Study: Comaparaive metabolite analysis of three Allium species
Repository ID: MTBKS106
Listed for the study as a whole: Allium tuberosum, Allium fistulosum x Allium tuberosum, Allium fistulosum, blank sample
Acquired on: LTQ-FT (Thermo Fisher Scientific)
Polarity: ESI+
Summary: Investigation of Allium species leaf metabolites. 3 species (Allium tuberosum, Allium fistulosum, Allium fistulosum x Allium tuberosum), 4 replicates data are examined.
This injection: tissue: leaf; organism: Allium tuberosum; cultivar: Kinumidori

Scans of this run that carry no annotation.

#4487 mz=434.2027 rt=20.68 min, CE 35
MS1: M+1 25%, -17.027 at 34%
189.1586:254
201.0981:260
219.0454:250
241.0176:147
254.8987:746
258.7964:744
284.8820:929
294.8596:999
302.2253:166
416.6857:137

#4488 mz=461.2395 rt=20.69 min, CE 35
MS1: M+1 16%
379.8005:109
384.6753:344
391.2576:140
394.0135:135
425.3888:97
430.0068:120
441.2073:110
443.0602:999
444.7680:269
452.3310:112

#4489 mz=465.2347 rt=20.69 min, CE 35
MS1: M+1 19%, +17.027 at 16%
267.3295:95
283.0673:106
285.1095:381
303.1696:197
335.2250:184
388.8109:138
419.0736:193
419.9163:269
447.2069:999
456.5292:194

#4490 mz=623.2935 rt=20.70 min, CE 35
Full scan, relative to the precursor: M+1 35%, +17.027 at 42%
379.2468:382
411.3680:950
415.1053:350
443.4752:269
456.9103:270
461.0839:331
563.5372:309
591.1940:274
605.2823:999
606.5017:286

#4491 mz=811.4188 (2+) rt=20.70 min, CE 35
666.1248:123
680.1216:431
681.0231:90
722.6827:133
736.6147:999
737.5438:143
787.8616:89
788.6033:103
1164.5237:162
1165.5605:101

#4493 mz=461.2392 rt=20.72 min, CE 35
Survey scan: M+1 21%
299.1964:88
318.1754:88
368.9914:105
417.4508:119
428.8572:87
429.8781:156
440.9833:93
442.9416:999
444.4213:148
445.2119:220

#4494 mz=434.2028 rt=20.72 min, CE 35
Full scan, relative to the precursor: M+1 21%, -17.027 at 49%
133.1376:118
189.0801:196
201.1580:211
207.1263:101
219.1051:241
241.1685:105
254.9315:595
258.8665:566
284.9037:999
295.0013:784

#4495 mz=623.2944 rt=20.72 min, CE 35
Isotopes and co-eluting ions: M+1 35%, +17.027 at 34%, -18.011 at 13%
287.2167:200
411.3428:999
415.0839:310
443.0933:298
558.8373:262
559.5054:286
591.0401:423
594.1558:225
604.3160:321
605.0931:702

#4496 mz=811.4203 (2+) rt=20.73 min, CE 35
665.8395:85
680.1169:536
681.0446:119
722.6408:123
736.5797:999
737.4797:206
788.1719:169
793.2890:82
1164.4971:179
1165.5593:98

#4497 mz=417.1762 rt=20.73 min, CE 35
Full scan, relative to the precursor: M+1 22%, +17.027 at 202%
167.0305:115
327.0513:88
329.0752:238
357.1497:123
364.8780:90
371.0928:89
387.1247:995
399.1201:999
401.0536:250
402.1718:123

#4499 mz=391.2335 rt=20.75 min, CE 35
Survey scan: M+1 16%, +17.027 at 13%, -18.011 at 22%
149.0292:639
167.0158:131
229.1244:391
279.0616:169
345.0560:229
349.7914:166
361.0742:190
372.9966:999
382.0526:165
382.6814:134

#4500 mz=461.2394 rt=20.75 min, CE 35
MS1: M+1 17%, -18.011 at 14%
213.1342:110
306.3045:94
340.9968:106
417.0116:98
428.0822:154
429.6979:220
443.1020:999
444.3017:107
445.1352:163
446.1447:101

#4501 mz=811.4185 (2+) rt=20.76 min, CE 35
680.1091:822
681.0272:156
722.6600:211
736.3399:999
737.0682:957
788.0528:250
793.6528:130
1164.5266:287
1165.5042:156
1221.5686:122

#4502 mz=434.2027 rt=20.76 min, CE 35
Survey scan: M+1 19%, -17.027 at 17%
219.1449:226
285.0909:219
304.9905:280
319.7426:270
358.9039:231
387.8904:353
402.1501:319
406.1759:396
415.4394:415
416.2312:999

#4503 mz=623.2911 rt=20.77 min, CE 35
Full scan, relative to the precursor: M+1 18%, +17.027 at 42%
371.0815:259
383.1061:226
411.2032:999
442.2084:389
443.0333:717
461.1056:329
558.8714:249
579.2045:246
605.1974:764
607.9396:258

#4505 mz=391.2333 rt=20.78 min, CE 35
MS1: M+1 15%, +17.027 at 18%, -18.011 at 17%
149.1293:999
167.1049:184
193.0657:105
211.0870:418
229.1494:132
279.0559:237
345.2008:50
355.3688:46
372.3592:133
373.0053:541

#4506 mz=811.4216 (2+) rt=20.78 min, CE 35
666.0663:123
679.8690:242
680.5554:326
722.5974:124
736.5867:999
737.4068:154
788.1095:178
793.6065:90
1164.5837:168
1165.5383:94

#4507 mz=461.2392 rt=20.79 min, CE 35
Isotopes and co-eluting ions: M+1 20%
192.9155:57
299.2548:72
401.2845:88
415.1235:81
416.9606:83
425.2414:65
429.1510:72
430.0438:90
442.9925:999
445.0387:220

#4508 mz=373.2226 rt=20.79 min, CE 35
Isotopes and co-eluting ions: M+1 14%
175.2272:342
193.1485:311
211.1477:999
282.7940:137
326.9784:159
331.1673:188
341.1539:253
345.2557:122
355.1555:663
357.1674:343

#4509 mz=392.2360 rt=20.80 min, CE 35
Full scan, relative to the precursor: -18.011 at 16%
271.1102:122
301.7293:108
309.8156:482
323.8790:123
346.3627:164
347.3063:156
350.1350:131
359.1436:192
374.1208:999
382.9352:150

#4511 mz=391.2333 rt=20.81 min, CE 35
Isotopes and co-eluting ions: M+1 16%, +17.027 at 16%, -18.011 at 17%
149.0900:999
167.0894:267
175.0908:76
193.1966:93
211.1277:767
229.1597:162
278.9078:204
355.0448:56
371.9009:70
372.8604:983

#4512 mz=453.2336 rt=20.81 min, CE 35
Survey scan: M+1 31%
187.2075:330
205.0057:613
291.0635:310
307.0725:435
379.2687:207
399.1336:234
407.0945:435
411.2469:598
421.1339:773
435.1400:999

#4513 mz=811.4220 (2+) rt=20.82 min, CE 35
666.0750:145
679.8216:249
680.5169:280
723.0257:91
736.5986:999
737.5711:171
788.1390:199
1065.5205:83
1164.5844:157
1165.5905:110

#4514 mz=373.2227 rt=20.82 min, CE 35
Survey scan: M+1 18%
133.1454:99
193.1247:235
211.1186:999
313.0203:66
327.1174:139
331.2010:99
345.0804:111
355.2696:568
357.0518:563
364.1491:100

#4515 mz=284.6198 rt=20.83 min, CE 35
161.0785:44
225.0202:51
241.1050:62
241.9958:49
246.1004:48
253.1674:83
266.0194:143
267.1373:999
267.9941:102
269.0359:63

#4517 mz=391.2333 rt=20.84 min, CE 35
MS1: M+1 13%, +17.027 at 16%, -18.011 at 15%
149.1141:999
167.1264:188
211.1238:246
229.0703:80
278.8780:281
301.0860:58
349.8026:201
355.1933:48
372.3236:129
373.1409:532

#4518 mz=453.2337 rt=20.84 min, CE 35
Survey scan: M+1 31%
187.1082:999
205.0953:670
307.1804:218
362.9805:172
390.9212:216
407.0122:190
411.1041:395
416.6688:295
421.2090:597
435.0361:985

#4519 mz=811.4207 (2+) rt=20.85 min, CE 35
665.8320:123
680.1028:844
681.0037:140
722.7270:221
736.2633:917
737.0130:999
787.8817:168
788.6763:218
1164.5840:233
1165.5544:177

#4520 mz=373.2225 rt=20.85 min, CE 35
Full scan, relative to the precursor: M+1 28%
119.1533:127
133.0759:129
193.1556:161
211.1309:999
283.3409:140
341.2209:194
345.0790:233
355.1698:744
356.3985:318
357.1588:579

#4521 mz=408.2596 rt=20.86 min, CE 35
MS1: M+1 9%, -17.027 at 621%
290.2264:302
348.3152:279
351.2054:431
362.0955:367
363.1953:617
377.1629:999
380.2082:312
390.1136:632
391.1964:818
393.0052:289
